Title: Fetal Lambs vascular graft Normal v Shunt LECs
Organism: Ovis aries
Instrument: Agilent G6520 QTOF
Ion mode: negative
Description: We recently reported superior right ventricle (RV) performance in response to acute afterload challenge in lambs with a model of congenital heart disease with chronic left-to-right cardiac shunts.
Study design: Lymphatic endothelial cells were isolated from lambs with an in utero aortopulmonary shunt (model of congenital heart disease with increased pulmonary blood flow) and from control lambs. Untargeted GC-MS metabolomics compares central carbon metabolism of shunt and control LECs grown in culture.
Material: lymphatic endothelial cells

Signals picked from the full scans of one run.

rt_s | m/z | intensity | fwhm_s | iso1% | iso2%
59 | 249.012 | 6.4e3 | 6 | - | -
77 | 248.973 | 1.7e4 | 71 | 6 | -
102 | 336.327 | 9.4e3 | 7 | 22 | -
114 | 188.939 | 1.3e4 | 12 | - | -
114 | 263.096 | 7.9e3 | 11 | 17 | 8
116 | 141.017 | 6.5e3 | 24 | - | -
117 | 966.001 | 1.5e5 | 28 | - | -
117 | 281.107 | 9.0e3 | 19 | - | -
120 | 203.053 | 6.4e3 | 14 | - | -
121 | 371.136 | 1.6e4 | 7 | - | -
121 | 318.097 | 1.2e4 | 10 | 12 | -
122 | 369.121 | 5.2e4 | 8 | - | -
122 | 367.105 | 3.1e4 | 8 | - | -
122 | 368.121 | 1.6e4 | 7 | - | -
122 | 370.129 | 9.7e3 | 7 | - | -
122 | 256.095 | 7.1e3 | 11 | 20 | -
122 | 366.109 | 6.9e3 | 8 | - | -
123 | 181.071 | 1.7e5 | 23 | 7 | 2
123 | 242.080 | 3.2e4 | 15 | - | -
123 | 171.006 | 2.2e4 | 15 | 5 | -
123 | 302.100 | 1.7e4 | 11 | - | -
123 | 341.110 | 1.2e4 | 15 | - | -
123 | 113.025 | 8.6e3 | 42 | - | -
123 | 328.117 | 7.2e3 | 13 | - | -
124 | 316.116 | 3.4e4 | 13 | 12 | -
124 | 161.045 | 2.6e4 | 21 | 7 | -
124 | 359.120 | 7.3e3 | 14 | - | -
124 | 436.159 | 7.0e3 | 13 | 21 | -
124 | 225.061 | 6.6e3 | 11 | - | -
125 | 179.056 | 2.9e5 | 17 | 7 | -
125 | 239.076 | 2.9e4 | 11 | 11 | -
125 | 387.163 | 2.2e4 | 6 | 16 | -
125 | 472.179 | 2.0e4 | 7 | - | -
125 | 88.040 | 9.3e3 | 17 | - | -
126 | 201.037 | 1.3e4 | 13 | 12 | -
128 | 112.051 | 7.3e3 | 28 | - | -
129 | 178.087 | 1.3e4 | 17 | - | -
129 | 318.107 | 1.0e4 | 5 | 17 | -
130 | 336.327 | 1.5e5 | 19 | 23 | -
130 | 536.504 | 1.8e4 | 20 | - | -
130 | 329.175 | 1.5e4 | 39 | - | -
130 | 59.014 | 1.3e4 | 27 | - | -
131 | 421.222 | 8.0e3 | 26 | - | -
131 | 445.187 | 6.1e3 | 23 | - | -
131 | 198.074 | 6.0e3 | 25 | - | -
132 | 331.190 | 6.1e3 | 33 | - | -
133 | 373.173 | 2.4e4 | 17 | - | -
133 | 458.187 | 1.4e4 | 20 | 26 | -
135 | 537.507 | 6.8e3 | 19 | - | -
135 | 338.335 | 6.4e3 | 19 | - | -
138 | 296.134 | 4.8e4 | 24 | 15 | -
138 | 310.149 | 4.5e4 | 25 | 17 | -
139 | 269.147 | 3.2e4 | 21 | 14 | -
139 | 89.025 | 2.1e4 | 94 | - | -
139 | 283.159 | 1.2e4 | 18 | 19 | -
139 | 298.149 | 1.0e4 | 32 | - | -
140 | 130.087 | 6.4e5 | 23 | 7 | 1
140 | 255.132 | 2.6e4 | 21 | - | -
141 | 116.072 | 7.7e5 | 23 | 6 | 1
147 | 240.969 | 8.6e3 | 200 | - | -
151 | 201.027 | 8.9e3 | 74 | 20 | -
159 | 119.036 | 4.2e4 | 132 | 8 | 21
159 | 996.011 | 1.3e4 | 24 | 25 | 6
159 | 215.033 | 1.3e4 | 12 | - | -
160 | 955.972 | 5.8e4 | 16 | 19 | 35
160 | 982.992 | 5.6e4 | 20 | 21 | 4
160 | 151.056 | 4.8e4 | 12 | 5 | -
160 | 264.160 | 2.0e4 | 12 | - | -
160 | 968.000 | 1.2e4 | 25 | 19 | -
161 | 1015.984 | 7.7e3 | 17 | - | -
163 | 772.528 | 7.6e3 | 9 | - | -
164 | 748.528 | 2.5e4 | 8 | 46 | -
164 | 750.541 | 1.5e4 | 8 | 44 | 16
164 | 746.513 | 1.2e4 | 7 | - | -
164 | 766.539 | 8.3e3 | 8 | 48 | 24
164 | 764.526 | 8.2e3 | 7 | 51 | -
165 | 722.512 | 1.9e4 | 8 | 45 | 18
167 | 130.087 | 8.5e5 | 51 | - | -
167 | 269.148 | 3.3e4 | 47 | 15 | -
167 | 283.162 | 1.5e4 | 33 | 16 | -
167 | 387.186 | 8.5e3 | 58 | - | -
169 | 867.517 | 3.5e4 | 7 | 50 | -
169 | 865.503 | 2.9e4 | 7 | 57 | -
169 | 845.532 | 2.1e4 | 7 | 47 | -
169 | 841.502 | 2.1e4 | 7 | 52 | -
169 | 869.531 | 2.0e4 | 7 | 47 | -
170 | 819.518 | 3.7e4 | 7 | 52 | -
170 | 843.517 | 3.7e4 | 7 | 52 | -
170 | 821.531 | 2.4e4 | 7 | 47 | -
170 | 817.501 | 1.2e4 | 7 | 50 | -
171 | 131.090 | 5.5e4 | 52 | - | -
171 | 797.533 | 1.5e4 | 8 | 49 | 26
171 | 795.518 | 1.3e4 | 8 | 48 | -
171 | 793.502 | 8.2e3 | 6 | 50 | -
172 | 771.516 | 6.1e3 | 9 | - | -
173 | 421.226 | 6.5e4 | 7 | 25 | 9
173 | 773.532 | 1.7e4 | 9 | 53 | -
174 | 775.547 | 8.7e3 | 9 | - | -
175 | 500.277 | 8.5e3 | 16 | 39 | 16
175 | 307.194 | 8.0e3 | 6 | - | -
175 | 466.305 | 7.0e3 | 6 | - | -
175 | 464.313 | 6.4e3 | 12 | - | -
176 | 293.179 | 2.9e4 | 7 | 16 | 7
176 | 747.517 | 2.8e4 | 8 | - | -
176 | 480.308 | 7.1e3 | 15 | - | -
177 | 309.172 | 8.8e3 | 7 | - | -
177 | 493.320 | 7.0e3 | 8 | - | -
178 | 255.132 | 2.5e4 | 52 | - | -
178 | 279.163 | 1.7e4 | 8 | - | -
179 | 116.072 | 1.0e6 | 56 | - | -
179 | 339.199 | 1.2e4 | 8 | 26 | -
180 | 265.148 | 6.2e4 | 8 | 14 | 7
180 | 465.291 | 3.0e4 | 8 | 29 | -
181 | 325.184 | 3.4e4 | 8 | 21 | -
181 | 369.120 | 1.1e4 | 53 | - | -
181 | 367.357 | 7.0e3 | 10 | 30 | 13
182 | 365.342 | 1.4e4 | 9 | 30 | -
182 | 387.325 | 7.7e3 | 10 | 33 | -
183 | 311.166 | 2.8e4 | 10 | - | -
183 | 467.303 | 1.5e4 | 10 | 32 | 11
183 | 312.166 | 1.1e4 | 29 | 24 | -
183 | 221.022 | 9.1e3 | 103 | - | -
184 | 117.075 | 6.1e4 | 59 | 11 | -
184 | 373.174 | 1.1e4 | 57 | 23 | -
184 | 337.311 | 8.6e3 | 10 | 25 | -
185 | 243.062 | 8.7e3 | 48 | 12 | 16
185 | 239.072 | 7.4e3 | 10 | 17 | -
186 | 311.295 | 1.4e4 | 10 | 23 | -
186 | 297.148 | 1.3e4 | 11 | - | -
188 | 331.263 | 1.0e4 | 12 | 28 | -
189 | 327.233 | 3.2e4 | 12 | 27 | -
189 | 329.248 | 2.3e4 | 13 | 25 | -
189 | 309.279 | 6.5e3 | 11 | - | -
189 | 215.033 | 6.2e3 | 27 | 12 | -
190 | 283.264 | 4.9e5 | 14 | 19 | 2
190 | 305.247 | 1.6e4 | 14 | 23 | -
192 | 885.550 | 1.0e5 | 14 | 50 | 19
192 | 303.232 | 2.8e4 | 13 | 24 | -
192 | 871.534 | 6.6e3 | 14 | 49 | 25
193 | 281.249 | 2.4e5 | 15 | 19 | -
193 | 271.228 | 1.8e4 | 16 | 18 | -
193 | 883.533 | 1.6e4 | 13 | 54 | -
193 | 301.217 | 6.2e3 | 15 | 26 | -
194 | 279.232 | 4.2e4 | 16 | 21 | -
194 | 248.972 | 1.6e4 | 16 | - | -
194 | 249.016 | 1.0e4 | 11 | - | -
195 | 255.233 | 2.9e5 | 16 | 17 | 3
195 | 229.053 | 6.0e3 | 13 | 15 | -
196 | 253.217 | 2.0e4 | 18 | 19 | -
196 | 555.272 | 1.0e4 | 17 | 35 | -
196 | 267.232 | 9.3e3 | 16 | 25 | -
197 | 243.196 | 1.1e4 | 19 | - | -
198 | 241.217 | 1.0e4 | 17 | 19 | -
199 | 227.201 | 1.8e4 | 19 | 16 | -
199 | 168.066 | 1.7e4 | 42 | - | -
199 | 239.128 | 8.4e3 | 20 | - | -
200 | 482.174 | 6.8e3 | 23 | 37 | 13
202 | 277.146 | 1.1e4 | 18 | 19 | -
203 | 187.007 | 5.0e4 | 12 | 8 | 6
203 | 157.037 | 1.2e4 | 83 | 9 | -
203 | 399.221 | 6.3e3 | 14 | 24 | -
205 | 299.258 | 1.2e4 | 31 | 23 | -
205 | 199.170 | 8.5e3 | 21 | - | -
206 | 297.243 | 1.8e4 | 21 | - | -
206 | 351.130 | 6.5e3 | 21 | - | -
208 | 172.991 | 4.8e4 | 12 | 8 | 6
208 | 293.177 | 2.8e4 | 12 | 21 | -
209 | 433.331 | 1.4e4 | 21 | 30 | 8
210 | 114.055 | 3.1e4 | 86 | - | -
210 | 265.179 | 6.2e3 | 16 | - | -
211 | 171.139 | 1.2e4 | 14 | 11 | -
211 | 482.293 | 9.5e3 | 17 | 38 | 14
214 | 333.206 | 1.3e4 | 14 | 22 | -
214 | 317.144 | 7.2e3 | 20 | - | -
215 | 367.105 | 1.4e4 | 53 | - | -
215 | 303.132 | 8.7e3 | 34 | 18 | -
216 | 344.134 | 2.6e4 | 18 | 20 | -
216 | 346.149 | 6.5e3 | 17 | 24 | -
217 | 164.072 | 2.5e5 | 32 | 11 | 1
217 | 157.123 | 3.8e4 | 15 | 10 | -
217 | 147.045 | 2.1e4 | 33 | - | -
217 | 349.001 | 8.5e3 | 10 | 18 | -
218 | 148.044 | 3.2e4 | 18 | 12 | -
218 | 328.108 | 9.5e3 | 15 | - | -
221 | 253.124 | 7.1e3 | 30 | 25 | -
223 | 129.056 | 4.5e4 | 16 | - | -
223 | 207.009 | 6.2e3 | 67 | - | -
224 | 487.174 | 9.5e4 | 19 | 24 | 30
224 | 143.107 | 8.3e3 | 18 | 12 | -
226 | 465.155 | 9.7e3 | 17 | 30 | -
227 | 498.288 | 2.6e4 | 16 | 32 | 10
228 | 307.112 | 9.2e5 | 15 | 17 | 6
228 | 615.231 | 1.6e5 | 11 | 36 | 15
228 | 204.981 | 4.4e4 | 25 | 9 | -
228 | 233.093 | 2.0e4 | 14 | 14 | -
228 | 125.024 | 8.8e3 | 24 | - | -
228 | 460.181 | 8.8e3 | 20 | 32 | -
228 | 564.214 | 7.9e3 | 17 | 33 | 16
228 | 838.559 | 6.4e3 | 14 | - | -
229 | 310.136 | 1.3e4 | 8 | - | -
